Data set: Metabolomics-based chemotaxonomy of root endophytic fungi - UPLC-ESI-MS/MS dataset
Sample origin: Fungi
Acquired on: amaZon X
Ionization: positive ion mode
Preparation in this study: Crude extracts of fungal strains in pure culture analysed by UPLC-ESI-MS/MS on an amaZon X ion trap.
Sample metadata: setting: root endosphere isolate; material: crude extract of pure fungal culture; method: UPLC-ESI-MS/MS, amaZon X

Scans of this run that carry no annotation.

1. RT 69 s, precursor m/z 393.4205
#m/z	Rel. Int.
268.089	100
267.161	48
335.009	40
269.151	34
377.346	33
375.241	22
372.922	21
376.153	19
377.803	18
376.921	18

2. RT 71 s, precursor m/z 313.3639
#m/z	Rel. Int.
297.119	100
294.884	54
295.087	49
257.080	45
239.991	38
293.909	38
234.959	34
279.304	34
227.108	34
156.084	32

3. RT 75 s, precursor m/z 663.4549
#m/z	Rel. Int.
607.292	100
551.266	81
495.131	33
608.250	29
552.256	23
582.584	9
552.000	9
496.214	8
607.466	7
613.867	7

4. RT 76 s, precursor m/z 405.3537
#m/z	Rel. Int.
193.062	100
387.006	86
330.990	76
362.904	42
365.983	31
387.311	30
229.142	28
343.139	26
133.028	26
280.147	26

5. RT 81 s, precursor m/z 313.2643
#m/z	Rel. Int.
293.990	100
295.191	72
297.116	57
165.053	29
298.085	25
211.085	24
177.024	23
172.178	22
255.992	22
296.194	20

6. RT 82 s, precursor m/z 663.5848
#m/z	Rel. Int.
607.305	100
551.273	62
552.264	32
608.300	24
607.519	21
496.198	19
495.267	16
568.992	12
550.082	12
645.145	11

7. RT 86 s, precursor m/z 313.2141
#m/z	Rel. Int.
294.004	100
278.054	98
277.089	82
295.204	81
257.249	67
296.162	62
122.962	56
283.993	56
109.138	56
235.147	54

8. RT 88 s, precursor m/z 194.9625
#m/z	Rel. Int.
175.223	100
135.022	93
164.979	6
177.041	6

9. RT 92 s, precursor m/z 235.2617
#m/z	Rel. Int.
204.834	100
216.906	94
190.956	91
107.116	83
159.080	42
205.892	41
204.084	37
185.115	36
193.115	35
215.959	29

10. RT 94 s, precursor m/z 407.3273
#m/z	Rel. Int.
389.114	100
363.194	54
345.187	44
398.181	44
235.022	42
169.025	41
387.991	39
394.459	35
382.803	34
310.095	32

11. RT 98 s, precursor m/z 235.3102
#m/z	Rel. Int.
217.099	100
215.824	74
202.991	61
224.209	43
159.147	37
131.084	35
150.957	34
193.021	28
189.053	27
204.114	22

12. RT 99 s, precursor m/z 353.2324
#m/z	Rel. Int.
334.133	100
336.035	42
335.106	23
165.023	16
317.069	15
337.304	15
324.970	14
337.003	12
285.010	12
332.903	11

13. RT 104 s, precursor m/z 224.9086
#m/z	Rel. Int.
207.054	100
179.068	22
181.106	18
194.931	17
165.142	12
200.897	12
206.024	12
201.876	11
205.084	9
163.021	8

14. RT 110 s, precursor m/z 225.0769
#m/z	Rel. Int.
207.016	100
205.963	11
181.227	11
205.090	9
147.147	8
149.170	5
195.008	5
168.896	5
178.834	4
200.857	4

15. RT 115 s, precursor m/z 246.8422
#m/z	Rel. Int.
205.116	100
227.132	99
217.077	95
185.199	72
187.180	64
122.084	50
230.936	48
229.084	45
203.928	41
176.928	35

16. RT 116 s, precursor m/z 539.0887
#m/z	Rel. Int.
519.898	100
504.935	89
503.010	75
520.894	49
314.919	39
501.985	30
207.024	27
503.856	23
522.928	21
521.961	21

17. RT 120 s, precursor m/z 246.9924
#m/z	Rel. Int.
147.080	100
120.087	99
230.839	72
132.172	64
201.080	59
187.112	39
227.030	39
175.085	33
217.115	33
199.986	32

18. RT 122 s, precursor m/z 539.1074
#m/z	Rel. Int.
207.040	100
519.917	55
521.803	55
519.727	51
504.863	49
503.017	39
501.879	37
521.180	33
316.903	29
520.894	26

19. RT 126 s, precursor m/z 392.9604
#m/z	Rel. Int.
268.119	100
269.105	66
375.027	56
267.146	54
302.021	49
264.975	44
372.939	38
376.309	33
249.097	30
373.949	28

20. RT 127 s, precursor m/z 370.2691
#m/z	Rel. Int.
352.015	100
333.990	29
353.032	25
334.178	11
334.992	8
316.035	6
354.904	6
303.939	5
352.323	4
347.741	4

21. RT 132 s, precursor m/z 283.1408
#m/z	Rel. Int.
263.191	100
133.019	95
177.079	79
264.992	73
265.207	52
247.193	49
153.042	36
245.150	36
161.103	35
195.038	33

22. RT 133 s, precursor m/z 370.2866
#m/z	Rel. Int.
352.073	100
334.075	35
352.996	15
354.946	10
268.085	10
254.151	8
210.030	8
316.047	8
237.149	6
341.803	6

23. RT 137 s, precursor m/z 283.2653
#m/z	Rel. Int.
133.037	100
177.024	59
265.202	59
177.207	42
263.169	29
238.941	26
266.218	25
247.133	23
219.190	21
264.866	21

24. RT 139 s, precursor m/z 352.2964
#m/z	Rel. Int.
334.053	100
304.959	43
333.000	30
330.774	20
316.057	17
335.002	14
327.914	13
205.022	12
284.930	11
333.280	11

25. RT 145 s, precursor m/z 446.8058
#m/z	Rel. Int.
402.985	100
383.974	75
428.951	59
427.946	57
402.024	40
384.988	30
426.987	23
401.027	21
404.010	18
429.974	15

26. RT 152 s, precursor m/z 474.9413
#m/z	Rel. Int.
411.954	100
456.950	84
455.951	75
412.971	62
368.007	53
429.994	41
386.020	40
414.969	32
432.939	22
438.919	19

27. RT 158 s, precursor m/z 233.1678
#m/z	Rel. Int.
190.970	100
189.053	18
202.990	4

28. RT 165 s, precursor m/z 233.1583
#m/z	Rel. Int.
190.923	100
214.064	15
189.002	13
172.991	11
212.053	6
203.044	6
137.044	5
214.866	4
231.088	4
177.022	3

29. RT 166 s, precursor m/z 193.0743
#m/z	Rel. Int.
164.943	100
165.958	5
172.927	4

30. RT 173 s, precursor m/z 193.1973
#m/z	Rel. Int.
164.996	100
164.086	46
175.088	18
145.022	13
146.928	12
127.053	12
174.864	6
167.892	6

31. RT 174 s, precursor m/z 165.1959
#m/z	Rel. Int.
107.108	100
119.080	48

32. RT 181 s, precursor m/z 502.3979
#m/z	Rel. Int.
484.979	100
450.984	66
485.961	60
483.984	54
468.986	41
466.991	40
486.942	38
474.010	31
451.981	26
469.984	24

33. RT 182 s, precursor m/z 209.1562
#m/z	Rel. Int.
179.023	100
191.038	36
180.994	29
162.991	21
138.960	16
174.924	4

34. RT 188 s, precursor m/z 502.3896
#m/z	Rel. Int.
484.998	100
483.999	68
450.966	65
468.982	60
486.012	41
467.030	32
486.937	28
451.981	27
473.947	27
443.018	26

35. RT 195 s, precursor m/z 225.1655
#m/z	Rel. Int.
194.999	100
207.077	97
205.954	20
204.908	15
181.004	10
164.870	10
176.866	9
137.022	8
112.084	7
161.203	7

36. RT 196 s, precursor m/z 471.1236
#m/z	Rel. Int.
246.970	100
453.970	45
453.048	34
455.023	23
443.918	20
411.037	17
420.876	16
425.912	15
247.993	15
444.947	13

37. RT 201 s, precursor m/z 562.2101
#m/z	Rel. Int.
543.961	100
499.970	76
500.936	50
544.968	35
501.975	17
482.973	17
481.993	16
369.985	10
545.954	9
437.954	7

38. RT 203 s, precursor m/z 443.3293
#m/z	Rel. Int.
270.996	100
425.008	35
426.972	23
232.988	15
272.013	14
399.033	9
383.018	8
409.035	7
425.988	7
364.035	5

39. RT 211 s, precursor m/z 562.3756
#m/z	Rel. Int.
544.948	100
544.022	70
499.936	62
542.890	57
502.008	32
545.921	32
352.901	29
503.904	28
353.163	28
487.055	28

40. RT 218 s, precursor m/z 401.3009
#m/z	Rel. Int.
383.018	100
341.003	35
355.048	31
383.995	19
345.055	16
373.046	16
299.071	14
342.010	12
313.029	11
356.050	11

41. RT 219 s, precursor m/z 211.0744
#m/z	Rel. Int.
193.006	100
151.007	29
191.033	24
192.032	17
181.053	15
168.991	11
122.905	9
167.084	6
125.022	5
133.021	4

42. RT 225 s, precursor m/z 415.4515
#m/z	Rel. Int.
396.996	100
397.998	24
387.014	18
398.992	14
373.061	14
371.032	9

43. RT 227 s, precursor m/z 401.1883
#m/z	Rel. Int.
382.981	100
359.013	65
373.035	46
209.005	41
340.980	28
384.024	28
354.991	25
372.026	23
385.010	22
367.120	22

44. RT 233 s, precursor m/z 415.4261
#m/z	Rel. Int.
396.997	100
397.991	24
387.008	18
399.003	15
371.016	13
359.022	6
373.036	4

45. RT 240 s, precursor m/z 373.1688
#m/z	Rel. Int.
331.035	100
355.038	37
341.010	29
330.009	21
332.029	16
313.024	15
345.080	14
298.973	12
357.988	11
356.096	10

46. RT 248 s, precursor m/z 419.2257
#m/z	Rel. Int.
401.012	100
383.021	70
402.025	24
383.997	13
400.018	10
398.999	5
359.023	3

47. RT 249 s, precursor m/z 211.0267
#m/z	Rel. Int.
193.043	100
191.032	34
150.996	26
166.994	20
181.116	13
152.952	12
144.976	10
134.969	9
165.078	7
149.084	7

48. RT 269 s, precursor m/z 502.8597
#m/z	Rel. Int.
277.014	100
439.999	75
483.972	64
484.971	62
457.977	47
440.945	36
396.034	31
443.000	23
417.043	17
414.013	16

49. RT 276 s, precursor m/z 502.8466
#m/z	Rel. Int.
483.961	100
484.963	83
440.000	78
277.062	65
458.011	59
441.026	57
396.043	38
459.000	35
482.973	30
414.022	23

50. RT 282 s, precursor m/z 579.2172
#m/z	Rel. Int.
560.989	100
535.068	42
561.991	28
385.059	21
371.012	12
536.079	11
563.034	9
369.056	9
551.027	7
517.041	7

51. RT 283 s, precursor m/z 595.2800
#m/z	Rel. Int.
577.048	100
578.998	81
387.067	71
369.076	39
559.035	30
209.005	27
578.025	24
397.078	18
545.005	15
384.958	13

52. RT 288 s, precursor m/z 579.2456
#m/z	Rel. Int.
560.998	100
535.033	43
562.022	33
385.062	22
563.023	17
517.059	15
533.091	12
369.076	11
536.017	10
529.104	10

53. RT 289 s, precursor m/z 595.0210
#m/z	Rel. Int.
577.028	100
551.043	80
552.043	68
509.017	64
575.013	50
578.030	28
510.078	27
578.996	25
552.976	25
533.016	24

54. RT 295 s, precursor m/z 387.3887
#m/z	Rel. Int.
369.053	100
345.061	50
343.060	47
341.099	33
371.036	29
351.048	25
317.042	21
195.044	21
337.016	21
370.029	19

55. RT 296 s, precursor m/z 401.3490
#m/z	Rel. Int.
359.020	100
385.007	31
360.036	20
383.015	14
373.033	13
382.049	7
342.976	6
361.053	6
341.055	6
194.974	6

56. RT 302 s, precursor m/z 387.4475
#m/z	Rel. Int.
369.026	100
345.045	57
343.078	40
371.053	32
341.059	31
316.999	26
337.016	23
351.053	23
195.059	23
370.027	20

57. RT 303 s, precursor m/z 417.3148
#m/z	Rel. Int.
399.030	100
401.047	35
400.021	22
357.051	16
381.013	8
355.083	6
207.007	6
209.018	4
339.062	4
375.071	4

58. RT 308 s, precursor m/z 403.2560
#m/z	Rel. Int.
195.037	100
211.023	86
385.024	62
209.025	51
193.053	32
371.000	26
389.009	14
386.033	14
165.057	8
196.097	7

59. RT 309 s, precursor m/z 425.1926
#m/z	Rel. Int.
393.002	100
230.980	47
394.010	25
216.020	7
395.012	7
231.985	6
215.000	6

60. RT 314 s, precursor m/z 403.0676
#m/z	Rel. Int.
211.020	100
195.049	88
385.020	61
209.003	43
359.017	28
383.054	21
193.021	20
371.060	16
165.027	15
167.074	14

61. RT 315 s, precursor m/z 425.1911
#m/z	Rel. Int.
392.998	100
231.001	68
394.035	21
216.023	18
214.968	13
232.004	12
184.960	7
409.024	6
200.999	5
232.963	4

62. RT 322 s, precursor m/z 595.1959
#m/z	Rel. Int.
577.002	100
401.019	52
551.047	40
387.061	40
578.009	37
385.025	35
553.031	31
209.008	19
576.022	17
402.047	16

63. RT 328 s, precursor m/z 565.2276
#m/z	Rel. Int.
546.049	100
547.038	99
528.070	39
548.050	24
549.035	17
529.024	17
353.050	15
487.010	11
514.972	10
534.014	10

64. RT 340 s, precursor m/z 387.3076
#m/z	Rel. Int.
345.049	100
369.026	50
195.042	37
346.078	18
359.078	16
327.066	14
317.047	12
370.033	11
344.066	11
299.056	9

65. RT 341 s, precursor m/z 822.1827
#m/z	Rel. Int.
403.081	100
803.085	92
802.070	51
804.033	39
784.096	24
416.043	18
785.090	14
789.155	14
788.097	14
771.044	14

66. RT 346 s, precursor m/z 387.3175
#m/z	Rel. Int.
195.021	100
345.039	34
369.068	23
355.044	14
346.058	8
327.038	8
196.041	7
153.079	7
193.002	7
177.028	6

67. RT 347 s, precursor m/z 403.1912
#m/z	Rel. Int.
371.009	100
343.012	100
195.017	73
211.022	72
209.007	31
193.021	23
344.040	21
372.022	19
385.041	15
181.008	14

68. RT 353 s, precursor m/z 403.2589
#m/z	Rel. Int.
343.052	100
371.008	77
211.025	61
195.049	59
208.993	36
192.992	25
344.064	21
372.049	18
385.046	15
165.049	15

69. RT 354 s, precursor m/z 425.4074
#m/z	Rel. Int.
216.000	100
231.003	91
407.001	60
184.958	45
409.025	35
231.989	35
216.959	17
201.000	15
410.006	14
232.970	13

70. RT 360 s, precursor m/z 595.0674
#m/z	Rel. Int.
387.046	100
209.009	69
401.061	32
576.996	31
575.008	29
403.002	29
195.020	19
575.979	18
388.081	18
385.086	13

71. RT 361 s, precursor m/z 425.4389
#m/z	Rel. Int.
407.039	100
216.019	62
230.980	52
409.054	46
214.974	31
184.995	24
397.123	23
232.918	21
216.954	19
408.041	19

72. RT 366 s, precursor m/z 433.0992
#m/z	Rel. Int.
373.054	100
374.038	19
415.014	19
359.033	18
399.011	9
195.025	8
416.026	6
313.018	4
401.022	4
153.043	4

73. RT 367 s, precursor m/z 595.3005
#m/z	Rel. Int.
387.066	100
401.042	44
209.008	43
576.998	42
388.099	19
403.040	17
578.052	16
401.989	15
369.006	14
547.068	14

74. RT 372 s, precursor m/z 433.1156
#m/z	Rel. Int.
373.039	100
415.066	29
374.047	18
359.030	18
399.033	9
401.014	9
195.044	8
416.054	7
391.059	6
371.073	5

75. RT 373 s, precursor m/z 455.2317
#m/z	Rel. Int.
262.985	100
214.980	58
422.992	48
425.012	45
439.992	34
413.017	29
216.005	24
263.984	15
423.993	13
217.042	11

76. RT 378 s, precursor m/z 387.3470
#m/z	Rel. Int.
195.029	100
196.042	13
355.016	11
153.020	7
329.064	5
357.020	5
177.007	5
371.069	4
193.012	4
356.069	3

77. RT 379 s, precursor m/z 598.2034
#m/z	Rel. Int.
465.116	100
483.110	84
579.020	68
581.030	66
210.995	49
580.043	49
442.026	41
387.092	37
403.102	35
466.027	30

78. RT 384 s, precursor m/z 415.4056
#m/z	Rel. Int.
387.062	100
388.052	19
195.032	15
223.025	6
389.028	4

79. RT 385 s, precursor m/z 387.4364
#m/z	Rel. Int.
359.047	100
195.037	81
219.011	66
360.087	21
309.034	18
341.077	17
355.094	13
219.972	11
153.011	9
167.015	9

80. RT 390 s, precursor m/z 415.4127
#m/z	Rel. Int.
387.035	100
233.071	57
388.047	16
225.072	16
195.053	13
234.081	12
193.023	11
245.073	11
397.096	8
371.120	7

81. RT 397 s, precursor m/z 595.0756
#m/z	Rel. Int.
577.019	100
401.069	81
575.028	76
387.073	59
576.018	34
385.065	34
578.039	28
208.992	28
535.057	25
399.073	20

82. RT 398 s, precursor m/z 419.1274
#m/z	Rel. Int.
401.037	100
402.052	28
375.035	12
225.032	9
400.025	7
399.079	6
385.072	6
376.034	5
387.014	4
193.063	4

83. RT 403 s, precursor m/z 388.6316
#m/z	Rel. Int.
371.042	100
339.050	58
195.048	25
372.045	22
340.034	12
313.048	8
372.998	6
179.074	5
327.086	3
355.083	3

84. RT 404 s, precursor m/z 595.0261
#m/z	Rel. Int.
387.055	100
369.073	45
577.010	40
400.974	24
208.993	23
574.995	18
388.069	18
357.043	17
195.047	15
385.041	15

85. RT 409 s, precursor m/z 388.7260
#m/z	Rel. Int.
371.037	100
195.036	60
339.036	38
345.045	30
209.011	26
372.033	20
313.042	18
347.019	14
317.073	13
355.005	9

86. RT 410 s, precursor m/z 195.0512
#m/z	Rel. Int.
165.014	100
180.125	64
163.013	54
161.021	44
147.073	6

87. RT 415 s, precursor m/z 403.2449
#m/z	Rel. Int.
208.994	100
195.042	49
208.067	12
209.962	9
196.031	7
385.016	5
343.051	4
361.014	4

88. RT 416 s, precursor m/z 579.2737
#m/z	Rel. Int.
385.022	100
387.039	95
386.022	29
388.045	20
357.051	15
537.053	10
546.995	10
345.039	7
367.946	6
358.008	5

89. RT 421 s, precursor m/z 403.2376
#m/z	Rel. Int.
209.016	100
195.036	51
208.055	16
210.020	10
361.033	8
342.979	7
385.012	7
371.034	4
211.047	3
196.036	3

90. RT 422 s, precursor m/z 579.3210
#m/z	Rel. Int.
561.060	100
369.065	42
537.033	41
562.059	35
387.054	30
371.041	27
397.081	26
385.039	25
533.077	21
529.061	20

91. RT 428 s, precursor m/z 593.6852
#m/z	Rel. Int.
577.020	100
575.029	63
551.030	63
401.040	59
385.032	32
359.050	23
576.084	21
552.076	21
545.008	18
565.020	12

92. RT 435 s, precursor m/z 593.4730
#m/z	Rel. Int.
575.007	100
551.033	100
576.997	67
576.032	42
552.008	27
359.060	27
401.014	26
385.067	25
565.080	23
533.007	22

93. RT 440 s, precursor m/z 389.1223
#m/z	Rel. Int.
357.041	100
371.073	98
329.063	81
195.030	42
372.044	27
197.061	19
330.096	17
358.022	16
311.092	15
339.008	7

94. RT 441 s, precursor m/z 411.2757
#m/z	Rel. Int.
215.997	100
216.972	70
184.982	60
200.907	29
214.955	28
185.977	5
383.112	5
378.985	3
218.046	3
380.937	3

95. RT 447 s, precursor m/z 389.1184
#m/z	Rel. Int.
195.050	100
371.065	83
357.038	75
329.071	65
197.035	23
369.071	21
372.038	19
196.021	17
330.097	15
345.054	14

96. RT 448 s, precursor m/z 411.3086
#m/z	Rel. Int.
215.989	100
217.011	68
185.003	49
214.969	41
379.008	25
200.981	15
219.041	15
383.195	12
393.043	11
217.998	10

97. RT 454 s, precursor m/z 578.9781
#m/z	Rel. Int.
385.034	100
387.052	99
561.040	62
537.098	38
369.037	36
547.007	33
505.052	31
386.060	25
545.014	22
345.060	21

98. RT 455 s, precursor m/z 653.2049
#m/z	Rel. Int.
291.128	100
309.140	39
292.160	20
293.198	18
307.172	17
273.173	16
431.265	11
635.023	10
617.285	9
599.340	8

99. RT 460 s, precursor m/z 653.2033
#m/z	Rel. Int.
635.048	100
328.013	52
621.005	35
633.033	34
634.082	33
619.994	30
291.215	29
592.979	27
619.069	26
636.008	25

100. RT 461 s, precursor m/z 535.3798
#m/z	Rel. Int.
343.027	100
341.028	65
517.085	65
519.026	51
342.023	44
475.063	34
385.090	26
343.984	25
505.074	22
493.077	18
